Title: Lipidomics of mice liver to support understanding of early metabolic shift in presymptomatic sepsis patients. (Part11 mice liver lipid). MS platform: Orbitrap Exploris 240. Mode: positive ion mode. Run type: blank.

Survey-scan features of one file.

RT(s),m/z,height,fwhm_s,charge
887,760.057,5.8e4,6,-
887,1013.751,5.8e4,9,-
888,601.375,5.6e4,5,-
888,934.680,5.6e4,6,-
888,909.555,5.4e4,34,-
889,812.697,7.9e4,6,-
889,777.576,5.5e4,7,-
890,913.747,1.5e5,6,1
890,964.854,1.0e5,5,-
890,604.791,5.6e4,11,-
891,1262.393,3.0e5,3,1
891,908.791,1.7e5,8,1
891,786.416,1.3e5,4,-
891,906.260,6.6e4,5,-
891,1318.454,6.4e4,3,1
891,638.692,1.1e5,9,-
891,301.142,5.5e4,7,-
892,565.603,1.1e5,12,1
892,767.563,7.6e4,4,-
892,477.301,6.2e4,39,-
893,689.568,1.6e5,14,-
893,743.545,5.9e4,12,-
893,684.614,2.5e5,23,1
893,980.279,2.1e5,4,1
894,878.817,9.6e4,10,1
894,705.545,8.6e4,11,-
894,628.464,6.8e4,103,-
895,631.393,6.3e4,47,-
895,554.427,6.2e4,35,-
895,420.885,5.4e4,13,-
895,424.363,1.9e5,456,-
895,681.483,1.7e5,218,-
895,426.343,1.5e5,456,-
895,789.569,1.4e5,5,-
895,927.190,1.1e5,3,2
895,643.151,8.7e4,26,-
895,607.460,6.1e4,5,-
895,299.062,5.9e4,13,-
895,469.296,5.7e4,14,-
896,760.645,1.7e5,5,-
896,759.899,1.4e5,7,-
896,791.585,1.4e5,3,-
896,755.552,1.4e5,7,-
896,520.395,1.1e5,2,-
896,803.590,1.1e5,7,-
896,745.548,9.3e4,26,-
896,726.661,8.6e4,14,-
896,701.860,8.1e4,5,-
896,305.303,8.0e4,72,-
896,439.382,7.5e4,4,-
896,473.377,6.9e4,15,-
896,413.266,6.9e4,30,-
896,559.425,6.5e4,19,-
896,584.438,6.5e4,47,-
896,711.524,6.4e4,5,-
897,203.086,1.9e5,14,-
897,740.221,1.7e5,7,3
897,1420.168,1.6e5,4,1
897,856.305,1.4e5,8,3
897,779.247,1.3e5,7,-
897,695.020,1.2e5,9,-
897,414.868,1.1e5,187,-
897,239.008,9.6e4,92,-
897,623.803,9.2e4,11,-
897,776.472,9.1e4,12,-
897,535.335,8.7e4,20,2
897,608.385,8.2e4,12,-
897,227.450,7.4e4,7,-
897,529.332,6.7e4,10,-
897,579.362,6.6e4,18,-
897,996.604,6.5e4,91,-
897,498.400,6.0e4,10,-
897,682.179,1.6e5,9,-
897,701.192,1.6e5,12,-
897,751.554,1.5e5,7,-
897,836.957,1.4e5,7,-
897,756.553,1.2e5,6,-
897,817.943,1.2e5,8,3
897,908.552,9.4e4,40,-
897,980.594,8.3e4,17,-
897,226.180,7.5e4,5,-
897,777.235,6.9e4,10,-
897,782.580,6.6e4,14,-
897,529.414,6.3e4,46,-
897,663.167,6.3e4,7,-
897,734.662,5.6e4,7,-
897,610.624,5.5e4,21,-
898,424.897,1.6e5,280,-
898,658.510,1.4e5,17,-
898,740.677,1.2e5,10,-
898,585.443,1.2e5,7,-
898,600.556,1.0e5,7,-
898,604.790,1.0e5,11,-
898,540.411,9.4e4,40,-
898,578.437,9.1e4,40,-
898,672.490,8.5e4,19,-
898,543.842,8.2e4,9,-
898,718.529,6.7e4,9,-
898,513.823,6.6e4,4,-
898,702.412,6.0e4,9,-
